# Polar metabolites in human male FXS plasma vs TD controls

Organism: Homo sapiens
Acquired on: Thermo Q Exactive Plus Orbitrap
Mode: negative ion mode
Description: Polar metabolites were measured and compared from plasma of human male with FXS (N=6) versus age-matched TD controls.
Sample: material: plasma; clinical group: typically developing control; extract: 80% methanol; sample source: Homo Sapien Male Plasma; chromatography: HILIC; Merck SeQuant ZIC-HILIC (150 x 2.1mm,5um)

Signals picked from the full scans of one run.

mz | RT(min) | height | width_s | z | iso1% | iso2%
370.869 | 4.33 | 9.5e4 | 35 | - | - | -
311.902 | 4.33 | 8.3e4 | 35 | - | - | -
294.889 | 4.33 | 6.6e4 | 40 | - | - | -
187.006 | 4.38 | 6.3e5 | 6 | - | - | -
172.991 | 4.38 | 2.4e5 | 6 | - | - | -
313.931 | 4.38 | 9.6e4 | 34 | - | - | -
74.990 | 4.38 | 7.8e4 | 7 | - | - | -
253.108 | 4.40 | 7.8e4 | 32 | - | - | -
218.103 | 4.42 | 5.1e5 | 20 | - | - | -
310.902 | 4.42 | 3.5e5 | 39 | - | - | -
180.041 | 4.42 | 3.2e5 | 23 | - | - | -
225.077 | 4.42 | 2.3e5 | 22 | - | - | -
222.992 | 4.42 | 1.8e5 | 10 | - | - | -
221.030 | 4.42 | 1.5e5 | 12 | - | - | -
234.921 | 4.42 | 1.5e5 | 35 | - | - | -
210.931 | 4.42 | 1.4e5 | 12 | - | - | -
415.125 | 4.42 | 1.4e5 | 36 | - | - | -
100.998 | 4.42 | 1.1e5 | 9 | - | - | -
293.891 | 4.42 | 1.1e5 | 39 | - | - | -
104.024 | 4.42 | 1.1e5 | 10 | - | - | -
224.056 | 4.42 | 9.1e4 | 13 | - | - | -
162.041 | 4.42 | 9.0e4 | 24 | - | - | -
174.961 | 4.42 | 8.9e4 | 45 | - | - | -
134.972 | 4.42 | 7.9e4 | 76 | - | - | -
143.070 | 4.42 | 7.5e4 | 7 | - | - | -
126.030 | 4.42 | 6.7e4 | 7 | - | - | -
292.892 | 4.45 | 4.9e5 | 40 | - | - | -
174.055 | 4.45 | 4.1e5 | 16 | - | - | -
79.029 | 4.45 | 8.5e4 | 34 | - | - | -
117.927 | 4.45 | 8.4e4 | 6 | - | - | -
84.027 | 4.45 | 8.1e4 | 10 | - | - | -
84.019 | 4.45 | 6.6e4 | 10 | - | - | -
212.067 | 4.47 | 1.0e5 | 19 | - | - | -
149.054 | 4.47 | 8.0e4 | 13 | - | - | -
141.029 | 4.47 | 7.7e4 | 11 | - | - | -
208.934 | 4.50 | 3.3e5 | 46 | - | - | -
103.002 | 4.50 | 8.0e4 | 9 | - | - | -
194.045 | 4.50 | 7.9e4 | 19 | - | - | -
178.073 | 4.50 | 7.4e4 | 13 | - | - | -
152.034 | 4.52 | 8.0e4 | 10 | - | - | -
